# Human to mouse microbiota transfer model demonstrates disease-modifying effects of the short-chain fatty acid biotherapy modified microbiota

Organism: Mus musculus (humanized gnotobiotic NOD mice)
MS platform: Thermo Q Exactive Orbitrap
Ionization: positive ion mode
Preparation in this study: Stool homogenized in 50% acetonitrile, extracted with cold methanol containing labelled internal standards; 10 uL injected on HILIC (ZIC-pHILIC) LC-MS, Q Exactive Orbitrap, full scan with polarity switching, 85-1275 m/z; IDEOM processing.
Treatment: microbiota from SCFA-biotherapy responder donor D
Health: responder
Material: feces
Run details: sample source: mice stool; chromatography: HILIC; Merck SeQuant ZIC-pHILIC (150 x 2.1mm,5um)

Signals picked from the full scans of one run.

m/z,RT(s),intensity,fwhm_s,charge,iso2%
218.1254,1025,2.9e6,17,-,-
347.1677,1025,1.9e6,18,1,-
400.2280,1025,1.8e6,17,-,-
684.2563,1027,3.0e6,40,-,-
357.1178,1027,2.7e6,15,1,-
338.1752,1027,1.3e6,16,-,-
452.2252,1028,1.8e6,21,-,-
394.1940,1028,1.3e6,19,1,-
146.1656,1028,1.1e6,121,-,-
485.8195,1028,1.1e6,29,2,-
362.1685,1028,9.6e5,27,-,-
279.6882,1029,9.7e5,23,2,-
293.1712,1031,1.8e6,18,1,-
239.1395,1031,1.1e6,40,-,-
255.1707,1033,1.5e6,56,1,-
337.1724,1033,4.2e6,16,-,-
327.1225,1034,2.5e6,14,1,-
387.1622,1034,1.5e6,22,-,-
705.1855,1034,1.2e6,38,-,-
146.1543,1037,1.3e6,21,-,-
289.1628,1038,2.8e6,17,-,-
209.1396,1038,1.8e6,15,2,-
281.1864,1038,1.1e6,32,-,-
222.1090,1038,1.1e6,16,-,-
425.2142,1042,2.1e6,20,-,-
176.1035,1042,1.9e6,14,-,-
277.1514,1043,4.7e6,15,1,-
277.1764,1043,1.9e6,34,-,-
359.1684,1043,1.3e6,17,1,-
846.3087,1044,1.2e6,36,-,-
261.1565,1044,9.9e5,17,-,-
400.2081,1047,3.0e6,15,1,-
336.1833,1047,1.2e6,18,-,-
422.1709,1047,2.5e6,26,1,-
330.0939,1047,2.5e6,16,-,-
347.1227,1047,1.3e6,24,-,-
160.0973,1047,1.2e6,47,-,-
301.1166,1048,2.0e6,28,-,-
162.0765,1048,1.8e6,63,-,-
383.1238,1049,2.5e6,18,1,-
200.0560,1050,1.2e6,27,-,-
357.1658,1052,4.1e6,25,-,-
1008.3627,1052,1.1e6,28,-,-
173.1654,1053,1.1e6,34,-,-
390.1992,1055,1.2e6,23,-,-
270.0725,1056,1.3e6,14,-,-
277.1038,1057,1.4e6,16,-,-
660.2460,1057,1.3e6,21,2,-
404.2151,1057,1.2e6,25,-,-
245.1504,1058,1.5e6,23,-,-
199.1141,1058,9.6e5,17,-,-
358.1696,1059,9.8e5,26,-,-
160.0761,1060,1.6e6,86,-,-
291.1555,1061,3.8e6,27,1,-
195.1240,1061,2.5e6,14,-,-
264.1641,1061,2.2e6,33,-,-
130.0865,1061,1.3e6,16,-,-
243.0747,1061,4.7e6,14,-,-
227.1009,1062,3.1e6,15,1,-
276.1196,1062,2.6e6,28,-,-
741.2725,1062,2.2e6,26,2,-
235.1293,1062,1.5e6,14,-,-
331.1256,1062,1.1e6,18,-,-
293.1863,1063,9.9e5,54,-,-
216.1710,1065,1.7e6,23,1,-
822.2986,1066,1.4e6,20,-,-
138.1029,1068,2.6e6,28,1,-
269.1421,1068,2.0e6,20,2,-
675.2506,1068,1.4e6,21,-,-
228.6143,1068,1.0e6,17,-,-
243.0270,1070,1.7e6,13,-,-
756.7775,1070,1.4e6,21,1,-
822.8005,1070,1.0e6,22,-,-
456.2207,1071,2.6e6,21,1,-
185.1290,1071,1.1e6,27,-,-
262.1405,1071,1.0e6,14,-,-
307.1617,1073,1.2e6,15,1,-
406.1018,1073,1.1e6,29,-,-
416.2029,1074,2.1e6,17,-,-
756.2771,1074,1.8e6,24,-,-
202.1249,1074,1.2e6,22,-,-
481.2149,1074,4.3e6,19,-,-
248.0770,1074,2.4e6,12,1,-
237.1603,1074,1.2e6,32,-,-
221.1137,1075,1.1e6,13,-,-
276.1558,1076,2.4e6,13,-,-
148.1571,1077,1.9e6,6,-,-
249.1450,1077,1.3e6,15,-,-
482.2179,1077,1.1e6,14,-,-
233.1251,1079,1.3e6,15,-,-
148.1238,1080,4.3e6,22,-,-
148.1168,1080,2.2e6,6,-,-
304.1623,1080,1.5e6,15,-,-
294.1817,1081,2.6e6,26,-,-
290.1463,1081,2.5e6,15,-,-
265.1914,1081,1.7e6,27,-,-
214.1192,1081,1.4e6,12,-,-
148.1211,1082,4.1e6,22,-,-
254.1502,1083,2.1e6,24,-,-
149.1310,1083,2.1e6,23,-,-
